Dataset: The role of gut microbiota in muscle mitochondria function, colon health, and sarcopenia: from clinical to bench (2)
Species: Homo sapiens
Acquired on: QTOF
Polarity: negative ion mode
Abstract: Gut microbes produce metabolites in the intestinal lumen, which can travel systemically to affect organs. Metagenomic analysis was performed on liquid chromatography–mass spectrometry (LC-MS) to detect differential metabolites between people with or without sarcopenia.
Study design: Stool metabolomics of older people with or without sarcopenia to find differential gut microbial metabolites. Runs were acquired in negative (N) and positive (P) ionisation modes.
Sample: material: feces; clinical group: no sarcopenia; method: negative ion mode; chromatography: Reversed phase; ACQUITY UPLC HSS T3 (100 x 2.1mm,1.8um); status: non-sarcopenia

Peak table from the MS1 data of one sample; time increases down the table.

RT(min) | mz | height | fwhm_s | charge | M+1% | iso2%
7.03 | 257.175 | 1.4e3 | 3 | - | - | -
7.03 | 155.144 | 7.7e2 | 40 | - | - | -
7.03 | 498.289 | 6.2e2 | 5 | - | - | -
7.04 | 566.331 | 3.6e2 | 3 | - | - | -
7.05 | 361.198 | 6.7e2 | 3 | - | - | -
7.06 | 493.292 | 4.1e2 | 27 | - | - | -
7.06 | 319.165 | 3.6e2 | 9 | - | - | -
7.06 | 269.175 | 3.4e2 | 2 | - | - | -
7.06 | 100.927 | 3.1e2 | 6 | - | - | -
7.06 | 270.974 | 2.8e2 | 5 | - | - | -
7.07 | 434.218 | 1.4e3 | 4 | 1 | 27 | -
7.07 | 410.229 | 6.9e2 | 5 | - | - | -
7.08 | 451.305 | 1.2e3 | 3 | 1 | 38 | -
7.08 | 427.261 | 7.5e2 | 3 | - | - | -
7.08 | 210.950 | 5.3e2 | 6 | - | - | -
7.08 | 454.149 | 4.1e2 | 2 | - | - | -
7.08 | 211.946 | 4.1e2 | 6 | - | - | -
7.08 | 173.013 | 3.0e2 | 6 | - | - | -
7.08 | 367.117 | 1.4e3 | 3 | 1 | 24 | -
7.09 | 591.316 | 7.8e2 | 5 | - | - | -
7.09 | 768.860 | 2.4e2 | 4 | - | - | -
7.10 | 511.362 | 5.0e2 | 8 | - | - | -
7.10 | 509.309 | 4.4e2 | 32 | - | - | -
7.11 | 511.325 | 3.3e2 | 3 | - | - | -
7.12 | 539.356 | 2.4e2 | 3 | - | - | -
7.13 | 629.309 | 1.1e3 | 5 | 1 | 38 | -
7.13 | 1067.594 | 6.3e2 | 3 | 1 | 63 | -
7.13 | 355.117 | 4.0e2 | 3 | - | - | -
7.13 | 447.274 | 3.3e2 | 6 | - | - | -
7.13 | 487.319 | 6.9e2 | 6 | - | - | -
7.13 | 756.188 | 6.5e2 | 4 | - | - | -
7.13 | 675.320 | 4.8e2 | 3 | - | - | -
7.13 | 689.301 | 4.4e2 | 3 | - | - | -
7.13 | 678.309 | 3.8e2 | 4 | - | - | -
7.13 | 759.285 | 3.5e2 | 2 | - | - | -
7.13 | 715.296 | 3.2e2 | 3 | - | - | -
7.13 | 615.311 | 2.6e2 | 2 | - | - | -
7.14 | 693.314 | 1.4e3 | 4 | 1 | 35 | -
7.14 | 695.274 | 1.3e3 | 3 | - | - | -
7.14 | 486.317 | 1.2e3 | 3 | - | - | -
7.14 | 673.306 | 9.2e2 | 4 | 1 | 46 | -
7.14 | 417.263 | 6.9e2 | 4 | - | - | -
7.14 | 625.322 | 6.8e2 | 3 | - | - | -
7.14 | 691.307 | 6.1e2 | 5 | - | - | -
7.14 | 643.332 | 5.8e2 | 4 | - | - | -
7.14 | 758.186 | 5.8e2 | 4 | - | - | -
7.14 | 709.340 | 5.5e2 | 3 | - | - | -
7.14 | 549.342 | 5.0e2 | 3 | - | - | -
7.14 | 514.337 | 4.8e2 | 4 | - | - | -
7.14 | 693.259 | 4.2e2 | 3 | - | - | -
7.14 | 856.453 | 3.8e2 | 3 | - | - | -
7.15 | 680.325 | 1.4e3 | 4 | 1 | 32 | -
7.15 | 696.284 | 9.7e2 | 4 | - | - | -
7.15 | 511.302 | 7.7e2 | 2 | - | - | -
7.15 | 259.181 | 6.0e2 | 4 | - | - | -
7.15 | 193.815 | 4.3e2 | 26 | - | - | -
7.15 | 384.176 | 4.3e2 | 2 | - | - | -
7.15 | 407.172 | 3.7e2 | 13 | - | - | -
7.16 | 155.865 | 1.3e3 | 6 | - | - | -
7.16 | 157.863 | 3.2e2 | 6 | - | - | -
7.17 | 364.938 | 3.5e2 | 6 | - | - | -
7.17 | 221.154 | 3.4e2 | 2 | - | - | -
7.17 | 491.299 | 3.4e2 | 9 | - | - | -
7.17 | 537.337 | 2.8e2 | 3 | - | - | -
7.17 | 356.170 | 7.0e2 | 4 | - | - | -
7.17 | 499.916 | 3.5e2 | 12 | - | - | -
7.17 | 393.227 | 3.2e2 | 9 | - | - | -
7.17 | 410.229 | 3.1e2 | 3 | - | - | -
7.18 | 355.154 | 4.6e2 | 3 | - | - | -
7.18 | 423.273 | 4.4e2 | 19 | - | - | -
7.18 | 461.162 | 4.2e2 | 6 | - | - | -
7.18 | 493.292 | 4.1e2 | 4 | - | - | -
7.18 | 100.926 | 3.1e2 | 4 | - | - | -
7.18 | 539.357 | 2.7e2 | 3 | - | - | -
7.19 | 449.289 | 5.9e2 | 5 | - | - | -
7.19 | 224.826 | 3.0e2 | 4 | - | - | -
7.20 | 634.888 | 2.8e2 | 4 | - | - | -
7.21 | 533.358 | 6.0e2 | 3 | - | - | -
7.21 | 223.134 | 5.7e2 | 2 | - | - | -
7.21 | 101.002 | 3.6e2 | 7 | - | - | -
7.22 | 427.260 | 1.4e3 | 3 | - | - | -
7.22 | 550.109 | 9.5e2 | 4 | - | - | -
7.22 | 571.179 | 3.5e2 | 3 | - | - | -
7.22 | 511.361 | 3.4e2 | 2 | - | - | -
7.22 | 779.544 | 9.5e2 | 2 | - | - | -
7.22 | 425.245 | 9.1e2 | 3 | 1 | 32 | -
7.22 | 552.107 | 8.2e2 | 3 | - | - | -
7.22 | 474.246 | 5.1e2 | 3 | - | - | -
7.22 | 485.255 | 4.7e2 | 2 | - | - | -
7.22 | 447.226 | 4.4e2 | 2 | - | - | -
7.22 | 545.320 | 4.0e2 | 3 | - | - | -
7.23 | 493.314 | 5.1e2 | 4 | - | - | -
7.23 | 222.829 | 3.9e2 | 25 | - | - | -
7.23 | 287.222 | 3.2e2 | 2 | - | - | -
7.23 | 537.228 | 2.7e2 | 2 | - | - | -
7.23 | 565.372 | 2.3e2 | 2 | - | - | -
7.24 | 407.279 | 8.9e2 | 3 | - | - | -
7.24 | 197.963 | 3.3e2 | 5 | - | - | -
7.25 | 422.099 | 9.4e2 | 3 | - | - | -
7.26 | 269.248 | 2.8e2 | 3 | - | - | -
